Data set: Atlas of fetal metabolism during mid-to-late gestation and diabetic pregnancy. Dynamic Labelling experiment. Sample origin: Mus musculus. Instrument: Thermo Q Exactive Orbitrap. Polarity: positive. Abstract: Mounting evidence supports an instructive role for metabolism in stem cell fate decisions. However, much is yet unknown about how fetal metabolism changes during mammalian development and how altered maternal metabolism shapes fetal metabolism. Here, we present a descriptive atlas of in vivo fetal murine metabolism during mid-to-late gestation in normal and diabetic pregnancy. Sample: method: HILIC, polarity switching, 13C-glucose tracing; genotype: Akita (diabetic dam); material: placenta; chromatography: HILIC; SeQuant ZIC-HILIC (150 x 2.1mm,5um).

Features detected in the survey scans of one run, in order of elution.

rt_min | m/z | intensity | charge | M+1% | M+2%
22.18 | 240.170 | 3.6e3 | - | - | -
22.18 | 206.024 | 3.5e3 | - | - | -
22.18 | 184.063 | 3.3e3 | - | - | -
22.18 | 534.839 | 3.1e3 | - | - | -
22.18 | 542.813 | 3.1e3 | - | - | -
22.18 | 97.008 | 3.1e3 | - | - | -
22.18 | 213.123 | 3.0e3 | - | - | -
22.18 | 498.846 | 3.0e3 | - | - | -
22.18 | 115.087 | 2.8e3 | - | - | -
22.18 | 393.904 | 2.8e3 | - | - | -
22.18 | 229.143 | 2.7e3 | - | - | -
22.18 | 241.006 | 2.4e3 | - | - | -
22.24 | 212.111 | 9.7e3 | - | - | -
22.24 | 217.006 | 6.4e3 | - | - | -
22.24 | 352.936 | 3.6e3 | - | - | -
22.24 | 344.227 | 3.2e3 | - | - | -
22.29 | 297.925 | 6.3e3 | - | - | -
22.29 | 262.143 | 4.1e3 | - | - | -
22.29 | 110.105 | 2.6e3 | - | - | -
22.34 | 338.894 | 8.3e3 | - | - | -
22.34 | 186.112 | 2.8e3 | - | - | -
22.40 | 96.024 | 1.9e4 | - | - | -
22.40 | 188.024 | 9.4e3 | - | - | -
22.40 | 122.003 | 8.3e3 | - | - | -
22.40 | 278.927 | 7.8e3 | - | - | -
22.40 | 136.075 | 6.3e3 | - | - | -
22.40 | 141.065 | 5.9e3 | - | - | -
22.40 | 146.117 | 5.5e3 | - | - | -
22.40 | 298.922 | 4.9e3 | - | - | -
22.40 | 96.045 | 4.2e3 | - | - | -
22.40 | 141.102 | 3.9e3 | - | - | -
22.40 | 164.024 | 3.5e3 | - | - | -
22.40 | 152.070 | 3.4e3 | - | - | -
22.40 | 388.252 | 3.2e3 | - | - | -
22.40 | 149.096 | 2.8e3 | - | - | -
22.46 | 296.925 | 5.9e4 | - | - | -
22.46 | 121.019 | 3.8e4 | - | - | -
22.46 | 196.966 | 3.0e4 | - | - | -
22.46 | 212.081 | 1.7e4 | - | - | -
22.46 | 378.873 | 1.5e4 | 1 | 22 | -
22.46 | 360.863 | 1.0e4 | - | - | -
22.46 | 156.101 | 5.8e3 | - | - | -
22.46 | 382.844 | 5.0e3 | - | - | -
22.46 | 212.064 | 4.5e3 | - | - | -
22.46 | 340.914 | 4.2e3 | - | - | -
22.46 | 544.803 | 3.9e3 | - | - | -
22.46 | 128.082 | 3.6e3 | - | - | -
22.46 | 200.938 | 3.1e3 | - | - | -
22.46 | 223.168 | 3.0e3 | - | - | -
22.46 | 314.178 | 2.9e3 | - | - | -
22.46 | 322.904 | 2.7e3 | - | - | -
22.51 | 218.948 | 4.2e4 | - | - | -
22.51 | 362.896 | 1.6e4 | - | - | -
22.51 | 200.950 | 1.2e4 | - | - | -
22.51 | 400.855 | 1.1e4 | - | - | -
22.51 | 422.863 | 9.8e3 | - | - | -
22.51 | 444.845 | 7.5e3 | - | - | -
22.51 | 278.914 | 5.3e3 | - | - | -
22.51 | 344.886 | 5.0e3 | - | - | -
22.51 | 264.158 | 4.2e3 | - | - | -
22.51 | 300.909 | 4.1e3 | - | - | -
22.51 | 550.810 | 4.0e3 | - | - | -
22.51 | 528.827 | 3.7e3 | - | - | -
22.51 | 154.053 | 3.6e3 | - | - | -
22.51 | 224.127 | 2.9e3 | - | - | -
22.51 | 151.086 | 2.6e3 | - | - | -
22.56 | 300.896 | 1.6e4 | - | - | -
22.56 | 240.930 | 1.3e4 | - | - | -
22.56 | 322.878 | 8.7e3 | - | - | -
22.56 | 212.126 | 7.7e3 | - | - | -
22.56 | 284.919 | 6.3e3 | - | - | -
22.56 | 466.826 | 6.2e3 | - | - | -
22.56 | 422.837 | 5.3e3 | - | - | -
22.56 | 488.808 | 5.1e3 | - | - | -
22.56 | 212.059 | 4.3e3 | - | - | -
22.56 | 162.076 | 3.4e3 | - | - | -
22.56 | 85.076 | 3.4e3 | - | - | -
22.56 | 384.878 | 3.1e3 | - | - | -
22.56 | 462.855 | 3.1e3 | - | - | -
22.62 | 140.971 | 5.9e4 | - | - | -
22.62 | 366.868 | 8.6e3 | - | - | -
22.62 | 240.942 | 7.1e3 | - | - | -
22.62 | 186.911 | 6.8e3 | - | - | -
22.62 | 572.790 | 4.6e3 | - | - | -
22.62 | 202.933 | 4.2e3 | - | - | -
22.62 | 212.129 | 4.1e3 | - | - | -
22.62 | 76.076 | 3.7e3 | - | - | -
22.62 | 126.066 | 3.3e3 | - | - | -
22.62 | 169.072 | 2.6e3 | - | - | -
22.67 | 262.912 | 7.7e3 | - | - | -
22.67 | 388.849 | 7.2e3 | - | - | -
22.67 | 494.813 | 4.6e3 | - | - | -
22.67 | 129.127 | 4.2e3 | - | - | -
22.67 | 346.894 | 3.8e3 | - | - | -
22.67 | 209.154 | 2.7e3 | - | - | -
22.73 | 142.005 | 1.4e4 | - | - | -
22.73 | 290.883 | 8.9e3 | - | - | -
22.73 | 272.914 | 7.7e3 | - | - | -
22.73 | 306.901 | 7.6e3 | - | - | -
22.73 | 356.854 | 5.4e3 | - | - | -
22.73 | 467.985 | 4.2e3 | - | - | -
22.73 | 332.867 | 3.9e3 | - | - | -
22.73 | 492.824 | 3.9e3 | - | - | -
22.73 | 111.092 | 3.2e3 | - | - | -
22.73 | 118.990 | 3.2e3 | - | - | -
22.78 | 90.092 | 4.1e4 | - | - | -
22.78 | 286.927 | 1.8e4 | - | - | -
22.78 | 316.904 | 6.6e3 | - | - | -
22.78 | 351.451 | 6.6e3 | - | - | -
22.78 | 188.175 | 6.3e3 | - | - | -
22.78 | 100.979 | 6.2e3 | - | - | -
22.78 | 484.840 | 6.0e3 | - | - | -
22.78 | 478.836 | 5.5e3 | - | - | -
22.78 | 404.433 | 5.4e3 | - | - | -
22.78 | 312.906 | 5.3e3 | - | - | -
22.78 | 484.894 | 5.0e3 | - | - | -
22.78 | 584.798 | 5.0e3 | - | - | -
22.78 | 97.076 | 4.2e3 | - | - | -
22.83 | 592.800 | 4.0e4 | - | - | -
22.83 | 508.845 | 3.2e4 | - | - | -
22.83 | 102.091 | 2.9e4 | - | - | -
22.83 | 360.877 | 1.0e4 | - | - | -
22.83 | 393.442 | 6.6e3 | - | - | -
22.83 | 420.865 | 5.8e3 | - | - | -
22.83 | 280.120 | 3.9e3 | - | - | -
22.89 | 486.837 | 6.6e4 | - | - | -
22.89 | 102.055 | 5.2e4 | - | - | -
22.89 | 658.772 | 4.4e4 | - | - | -
22.89 | 530.827 | 3.6e4 | - | - | -
22.89 | 435.854 | 3.3e4 | - | - | -
22.89 | 592.827 | 3.1e4 | - | - | -
22.89 | 466.840 | 2.6e4 | - | - | -
22.89 | 393.863 | 2.4e4 | - | - | -
22.89 | 541.817 | 2.4e4 | - | - | -
22.89 | 720.773 | 2.0e4 | - | - | -
22.89 | 570.845 | 1.9e4 | - | - | -
22.89 | 499.826 | 1.9e4 | - | - | -
22.89 | 698.791 | 1.9e4 | - | - | -
22.89 | 486.863 | 1.9e4 | - | - | -
22.89 | 413.858 | 1.8e4 | - | - | -
22.89 | 561.827 | 1.6e4 | - | - | -
22.89 | 698.764 | 1.5e4 | - | - | -
22.89 | 519.837 | 1.4e4 | - | - | -
22.89 | 782.773 | 1.4e4 | - | - | -
22.89 | 764.736 | 1.4e4 | - | - | -
22.89 | 804.755 | 1.4e4 | - | - | -
22.89 | 654.827 | 1.3e4 | - | - | -
22.89 | 358.891 | 1.1e4 | - | - | -
22.89 | 466.855 | 1.0e4 | - | - | -
22.89 | 477.845 | 9.5e3 | - | - | -
22.89 | 906.771 | 9.1e3 | - | - | -
22.89 | 89.071 | 8.8e3 | - | - | -
22.89 | 742.754 | 8.6e3 | - | - | -
22.89 | 464.881 | 7.9e3 | - | - | -
22.89 | 738.809 | 7.8e3 | - | - | -
22.89 | 228.006 | 7.6e3 | - | - | -
22.89 | 826.736 | 7.1e3 | - | - | -
22.89 | 497.854 | 6.0e3 | - | - | -
22.89 | 354.894 | 6.0e3 | - | - | -
22.89 | 129.091 | 5.1e3 | - | - | -
22.89 | 342.885 | 4.6e3 | - | - | -
22.89 | 381.877 | 4.1e3 | - | - | -
22.95 | 128.948 | 4.3e4 | - | - | -
22.95 | 128.947 | 1.9e4 | - | - | -
22.95 | 144.993 | 1.5e4 | - | - | -
23.01 | 166.974 | 7.1e4 | - | - | -
23.01 | 353.206 | 7.0e4 | 1 | 20 | -
23.01 | 319.283 | 6.6e4 | - | - | -
23.01 | 199.169 | 6.3e4 | - | - | -
23.01 | 400.242 | 6.1e4 | 1 | 20 | -
23.01 | 296.925 | 5.2e4 | - | - | -
23.01 | 314.304 | 4.4e4 | - | - | -
23.01 | 193.133 | 4.2e4 | - | - | -
23.01 | 111.117 | 4.2e4 | - | - | -
23.01 | 151.096 | 3.9e4 | - | - | -
23.01 | 274.943 | 3.4e4 | - | - | -
23.01 | 294.205 | 3.3e4 | - | - | -
23.01 | 375.187 | 3.0e4 | - | - | -
23.01 | 198.000 | 3.0e4 | - | - | -
23.01 | 283.164 | 2.7e4 | - | - | -
23.01 | 335.195 | 2.4e4 | - | - | -
23.01 | 329.004 | 2.3e4 | - | - | -
23.01 | 406.221 | 2.2e4 | - | - | -
23.01 | 262.237 | 1.9e4 | - | - | -
23.01 | 197.016 | 1.9e4 | - | - | -
23.01 | 256.058 | 1.8e4 | - | - | -
23.01 | 219.982 | 1.8e4 | - | - | -
23.01 | 388.210 | 1.6e4 | - | - | -
23.01 | 335.156 | 1.4e4 | - | - | -
23.01 | 153.127 | 9.7e3 | - | - | -
23.01 | 143.106 | 9.4e3 | - | - | -
23.01 | 215.163 | 8.7e3 | - | - | -
23.01 | 127.969 | 8.6e3 | - | - | -
23.01 | 217.158 | 8.2e3 | - | - | -
23.01 | 128.946 | 8.0e3 | - | - | -
23.01 | 185.153 | 7.4e3 | - | - | -
23.01 | 235.169 | 6.5e3 | - | - | -
23.01 | 165.091 | 6.3e3 | - | - | -
23.01 | 157.086 | 6.1e3 | - | - | -
23.01 | 143.984 | 5.9e3 | - | - | -
